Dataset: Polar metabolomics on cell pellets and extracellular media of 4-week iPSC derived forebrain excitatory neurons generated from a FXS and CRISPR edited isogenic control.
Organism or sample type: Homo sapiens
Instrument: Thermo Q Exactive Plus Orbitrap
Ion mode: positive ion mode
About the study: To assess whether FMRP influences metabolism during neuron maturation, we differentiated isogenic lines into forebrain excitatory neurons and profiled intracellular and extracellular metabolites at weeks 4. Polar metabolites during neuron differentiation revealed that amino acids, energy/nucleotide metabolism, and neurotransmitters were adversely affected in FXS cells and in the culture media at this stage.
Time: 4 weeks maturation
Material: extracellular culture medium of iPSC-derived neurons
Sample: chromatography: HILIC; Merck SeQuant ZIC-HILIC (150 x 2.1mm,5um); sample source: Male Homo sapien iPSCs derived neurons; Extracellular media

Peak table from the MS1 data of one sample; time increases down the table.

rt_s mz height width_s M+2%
295 190.108 6.1e5 10 -
295 369.112 3.3e5 16 -
297 166.019 4.1e5 9 -
297 194.118 4.1e5 57 -
297 182.081 3.1e5 9 -
297 244.063 2.9e5 7 -
298 374.023 3.5e5 16 -
298 145.097 3.0e5 20 -
298 116.107 2.4e5 29 -
298 139.087 1.7e5 29 -
298 75.056 1.3e5 26 -
300 200.184 2.8e5 7 -
300 149.082 2.7e5 6 -
300 115.087 2.2e5 30 -
300 144.066 2.2e5 158 -
300 98.061 2.1e5 23 -
300 91.030 2.1e5 29 -
300 168.066 1.4e5 14 -
300 164.093 1.3e5 23 -
301 121.078 5.6e5 11 -
301 140.082 5.3e5 121 -
301 136.087 4.5e5 23 -
301 125.071 4.4e5 30 -
301 178.072 3.6e5 13 -
301 109.076 3.2e5 21 -
301 151.098 3.0e5 13 -
301 143.082 2.4e5 21 -
301 372.319 1.5e5 26 -
301 96.045 1.5e5 26 -
301 112.076 1.3e5 24 -
301 98.080 1.3e5 14 -
301 163.133 1.0e5 9 -
303 295.066 5.2e5 13 -
303 126.066 5.2e5 82 -
303 128.071 2.8e5 33 -
303 154.098 2.4e5 19 -
303 163.098 2.3e5 14 -
303 148.087 2.0e5 14 -
303 116.144 1.6e5 27 -
303 169.133 1.4e5 6 -
303 236.073 1.2e5 21 -
303 183.078 1.1e5 11 -
303 102.055 9.8e4 24 -
303 445.165 6.8e4 9 -
304 104.107 5.9e5 23 -
304 138.043 5.4e5 13 -
304 125.108 2.7e5 33 -
304 416.373 1.8e5 20 -
304 181.010 1.7e5 11 -
304 160.025 1.6e5 13 -
304 199.108 1.2e5 20 -
304 340.259 1.0e5 24 -
304 108.056 8.8e4 14 -
304 156.150 8.8e4 20 -
305 202.180 3.1e5 33 -
305 114.111 2.5e5 33 -
305 182.165 1.7e5 24 -
305 100.051 1.7e5 27 -
305 169.097 1.3e5 26 -
305 187.116 1.3e5 22 -
305 239.149 1.1e5 11 -
305 132.121 1.1e5 17 -
305 82.066 9.6e4 19 -
305 154.134 9.0e4 10 -
305 154.085 8.6e4 17 -
305 215.139 6.0e4 13 -
305 436.342 5.9e4 10 -
305 216.124 5.7e4 10 -
307 250.080 3.4e5 11 -
307 88.113 2.4e5 30 -
307 139.018 2.1e5 30 -
307 137.041 2.0e5 10 -
307 250.043 1.4e5 10 -
307 266.054 9.6e4 7 -
307 252.049 6.5e4 10 -
308 152.071 1.3e5 24 -
308 117.139 1.1e5 14 -
308 138.091 7.7e4 17 -
308 140.107 7.3e4 13 -
308 191.093 6.6e4 7 -
308 326.280 6.3e4 16 -
308 610.183 6.0e4 7 -
308 180.138 5.4e4 13 -
310 96.081 7.2e5 36 -
310 87.092 3.6e5 27 -
310 100.076 3.5e5 31 -
310 128.954 2.5e5 9 -
310 99.092 1.6e5 24 -
310 130.123 1.3e5 23 -
310 262.165 7.7e4 14 -
310 138.055 7.5e4 17 -
310 154.123 6.7e4 14 -
310 708.511 6.6e4 17 -
310 245.150 6.6e4 9 -
310 110.097 4.6e4 7 -
311 123.041 3.8e5 33 -
311 253.085 2.1e5 16 -
311 284.197 2.1e5 23 -
311 428.276 1.9e5 23 -
311 151.098 1.7e5 13 -
311 157.097 1.6e5 24 -
311 126.103 1.1e5 20 -
311 298.115 1.0e5 10 -
311 144.928 8.0e4 6 -
311 101.035 8.0e4 16 -
311 182.093 7.8e4 17 -
313 267.174 5.0e5 29 -
313 75.100 3.6e5 102 -
313 268.140 3.0e5 10 -
313 144.102 3.0e5 19 -
313 89.108 2.9e5 23 -
313 228.098 2.6e5 20 -
313 184.181 2.3e5 31 -
313 241.155 1.3e5 23 -
313 363.127 8.6e4 6 -
313 187.108 7.5e4 17 -
313 320.096 6.8e4 10 -
313 124.040 6.8e4 17 -
314 84.081 2.5e5 27 -
314 89.071 1.3e5 26 -
314 275.067 1.0e5 16 -
314 103.087 6.9e4 17 -
314 191.180 4.6e4 13 -
315 217.155 6.4e5 11 -
315 132.110 2.0e5 10 -
315 132.086 1.6e5 10 -
315 107.967 1.6e5 10 -
315 155.154 1.2e5 22 -
315 175.087 1.1e5 19 -
315 319.055 9.9e4 9 -
315 261.043 7.6e4 7 -
315 171.145 6.8e4 10 -
315 86.071 6.1e4 9 -
315 152.107 5.0e4 10 -
317 192.066 3.1e5 11 -
317 86.100 2.5e5 9 -
317 370.233 2.1e5 9 -
317 107.061 2.0e5 27 -
317 193.095 1.8e5 10 -
317 258.108 1.7e5 14 -
317 210.079 1.5e5 7 -
317 228.232 1.4e5 26 -
317 214.099 1.4e5 17 -
317 126.092 1.2e5 23 -
317 110.060 1.1e5 23 -
317 400.101 9.9e4 11 -
317 416.261 9.8e4 6 -
317 175.119 9.7e4 19 -
317 88.104 8.8e4 10 -
317 148.993 7.8e4 7 -
317 138.116 7.0e4 7 -
317 172.170 7.0e4 14 -
317 128.090 4.3e4 9 -
318 203.082 3.3e5 13 -
318 132.091 3.0e5 13 -
318 86.094 2.9e5 11 -
318 132.115 1.6e5 9 -
318 132.088 1.4e5 10 -
318 326.192 1.4e5 7 -
318 146.060 1.2e5 16 -
318 329.142 1.2e5 9 -
318 348.174 1.1e5 9 -
318 391.284 1.0e5 23 -
318 502.410 8.6e4 9 -
318 161.092 7.4e4 14 -
318 112.040 6.7e4 20 -
318 206.067 5.3e4 10 -
320 146.165 3.5e5 30 -
320 298.155 3.0e5 9 -
320 148.097 2.5e5 34 -
320 174.132 2.0e5 13 -
320 105.045 1.8e5 14 -
320 132.053 1.7e5 10 -
320 186.124 1.0e5 22 -
320 236.124 1.0e5 10 -
320 154.086 6.9e4 7 -
320 514.312 6.9e4 7 -
320 531.407 6.3e4 13 -
321 302.114 7.2e5 7 -
321 235.075 6.5e5 19 -
321 263.084 5.5e5 16 -
321 127.123 1.7e5 11 -
321 132.151 1.6e5 10 -
321 144.138 1.3e5 26 -
321 365.207 1.3e5 9 -
323 327.206 6.9e5 7 -
323 501.182 5.7e5 7 -
323 194.085 4.6e5 55 -
323 164.067 2.9e5 27 -
323 88.022 1.5e5 27 -
324 104.107 6.7e5 9 -
324 404.185 2.6e5 6 -
324 227.175 1.7e5 27 -
325 297.159 6.6e5 14 -
325 152.082 4.7e5 10 -
325 199.084 3.7e5 7 -
325 172.133 2.4e5 33 -
327 533.124 4.1e5 7 -
327 76.076 3.8e5 13 -
328 129.102 3.8e5 8 -
330 79.477 3.4e5 6 -
331 242.098 5.9e5 18 -
331 312.195 5.6e5 11 -
333 119.300 4.9e5 15 -
333 106.087 4.8e5 15 -
334 256.132 4.9e5 14 -
334 97.042 2.6e5 17 -
335 86.123 4.1e5 14 -
337 79.042 6.1e5 18 -
337 86.071 4.2e5 14 -
338 481.207 6.1e5 11 -
340 70.066 5.4e5 7 -
341 158.118 3.3e5 11 -
344 533.124 5.9e5 10 -
344 353.210 5.4e5 13 -
345 138.049 6.1e5 11 -
345 678.792 4.9e5 8 -
345 976.386 3.5e5 7 -
345 81.920 2.0e5 6 -
345 82.066 1.9e5 9 -
347 87.027 7.2e5 11 -
347 739.282 5.6e5 13 -
347 327.206 5.5e5 13 -
347 189.068 4.1e5 13 -
347 75.100 3.8e5 46 -
347 535.121 3.1e5 6 -
347 753.253 2.7e5 6 -
347 409.211 2.6e5 9 -
347 200.165 2.4e5 16 -
347 246.124 2.3e5 11 -
347 109.064 2.2e5 6 -
348 130.065 6.5e5 13 -
348 206.095 5.9e5 13 -
348 150.052 4.7e5 13 -
348 248.149 4.4e5 9 -
348 143.073 3.9e5 14 -
348 244.129 3.3e5 11 -
348 146.980 2.8e5 46 -
348 117.057 2.7e5 9 -
349 759.267 6.1e5 7 -
349 190.107 3.0e5 16 -
349 91.055 2.8e5 13 -
349 164.092 2.7e5 11 -
349 142.065 2.5e5 11 -
349 160.076 2.1e5 11 -
349 112.112 2.0e5 7 -
349 781.248 2.0e5 7 -
349 115.054 2.0e5 11 -
349 167.090 1.9e5 34 -
349 251.185 1.4e5 43 -
349 371.167 1.2e5 9 -
351 205.089 5.4e5 10 -
351 426.206 4.0e5 11 -
351 298.154 3.3e5 10 -
351 409.187 2.8e5 7 -
351 200.184 2.0e5 23 -
351 88.113 1.7e5 32 -
351 227.175 1.7e5 29 -
351 137.046 1.6e5 13 -
351 192.087 1.5e5 6 -
351 190.050 8.1e4 29 -
351 114.128 7.9e4 29 -
352 172.097 6.4e5 37 -
352 521.170 5.2e5 10 -
352 472.176 4.9e5 11 -
352 482.196 3.2e5 11 -
352 210.197 2.7e5 40 -
352 146.081 2.4e5 40 -
352 132.121 1.9e5 42 -
352 84.045 1.7e5 13 -
352 428.275 1.7e5 30 -
352 220.133 9.1e4 26 -
352 101.060 8.0e4 23 -
352 166.065 7.0e4 26 -
354 227.079 6.2e5 9 -
354 168.077 3.5e5 46 -
354 174.128 1.9e5 40 -
354 494.158 1.9e5 10 -
354 354.079 1.7e5 10 -
354 265.035 1.1e5 16 -
355 299.044 2.3e5 14 -
355 543.151 2.1e5 10 -
355 195.123 2.0e5 49 -
355 243.053 1.9e5 11 -
355 509.142 1.8e5 7 -
355 418.112 1.7e5 17 -
355 236.073 1.6e5 36 -
355 157.076 1.2e5 19 -
355 159.149 1.1e5 40 -
355 487.147 8.7e4 11 -
355 161.096 6.6e4 26 -
355 93.045 6.5e4 16 -
355 146.118 5.5e4 19 -
357 102.092 2.2e5 42 -
357 121.040 2.2e5 11 -
357 128.107 1.8e5 30 -
357 129.066 1.2e5 33 -
357 100.051 1.1e5 43 -
357 460.148 7.8e4 10 -
358 183.092 2.6e5 26 -
358 258.108 2.2e5 13 -
358 504.174 1.7e5 10 -
358 134.118 1.4e5 29 -
358 124.059 1.1e5 29 -
358 89.071 1.0e5 37 -
358 126.092 8.5e4 27 -
358 237.087 7.2e4 13 -
358 215.094 6.1e4 23 -
358 261.121 5.8e4 23 -
359 244.093 5.9e5 12 -
359 115.042 3.0e5 11 -
359 169.076 2.4e5 26 -
359 116.107 1.9e5 36 -
359 282.049 1.8e5 12 -
359 269.066 1.7e5 12 -
359 247.084 1.4e5 9 -
359 135.092 1.2e5 25 -
359 175.087 9.4e4 26 -
359 169.134 7.6e4 22 -
359 134.071 7.4e4 29 -
359 165.077 4.2e4 10 -
361 279.159 2.1e5 46 -
361 137.082 1.9e5 37 -
361 155.118 1.9e5 43 -
361 176.092 1.1e5 16 -
361 477.163 8.0e4 9 -
361 156.102 7.3e4 23 -
361 536.164 7.2e4 9 -
361 96.056 6.4e4 19 -
362 112.087 5.9e5 53 -
362 136.087 2.0e5 40 -
362 103.087 1.2e5 23 -
362 184.072 1.1e5 16 -
362 123.067 1.1e5 32 -
362 455.185 9.5e4 25 -
362 289.054 8.9e4 13 -
362 194.103 7.5e4 13 -
362 183.078 7.2e4 27 -
362 183.161 7.1e4 20 -
362 162.076 5.8e4 16 -
362 216.058 5.5e4 13 -
362 126.075 5.4e4 17 -
362 198.128 4.6e4 23 -
364 95.061 5.6e5 50 -
364 98.097 3.8e5 59 -
364 323.062 7.9e4 13 -
364 139.098 6.6e4 26 -
364 234.185 5.1e4 16 -
364 239.128 5.0e4 10 -
364 207.101 4.9e4 14 -
364 429.278 3.5e4 9 -
365 89.080 2.4e5 36 -
365 138.066 1.6e5 33 -
365 239.149 8.2e4 29 -
365 212.033 7.5e4 13 -
365 157.061 6.1e4 12 -
365 269.211 5.4e4 16 -
367 158.154 2.6e5 46 -
367 131.086 1.4e5 36 -
367 155.082 1.3e5 33 -
367 137.071 9.9e4 25 -
367 176.066 9.7e4 26 -
367 298.064 8.1e4 16 -
367 125.091 6.1e4 17 -
368 136.022 1.9e5 46 -
368 295.129 1.6e5 13 -
368 276.082 1.5e5 32 -
368 154.086 6.0e4 10 -
368 165.068 5.8e4 16 -
368 275.104 5.3e4 13 -
368 136.112 3.8e4 12 -
370 276.196 7.3e5 49 -
370 139.087 1.8e5 37 -
370 199.087 1.6e5 29 -
370 216.232 1.5e5 39 -
370 283.122 1.4e5 26 -
370 173.071 8.0e4 23 -
370 236.149 7.5e4 13 -
370 133.080 7.2e4 10 -
370 370.091 4.8e4 10 -
370 181.097 4.8e4 22 -
371 123.041 6.2e5 40 16
371 111.056 5.7e5 47 -
371 144.928 2.0e5 17 -
371 117.066 9.5e4 23 -
371 140.126 8.7e4 24 -
371 388.342 8.6e4 27 -
371 185.071 6.5e4 19 -
371 142.098 5.4e4 22 -
371 234.149 5.2e4 12 -
372 144.982 5.3e5 54 -
372 282.120 3.7e5 14 -
372 139.018 3.6e5 44 -
372 416.373 1.6e5 30 -
372 329.064 1.5e5 29 -
372 252.144 1.2e5 26 -
372 167.154 1.2e5 22 -
372 227.086 7.9e4 10 -
372 180.045 7.4e4 17 -
372 198.113 6.9e4 22 -
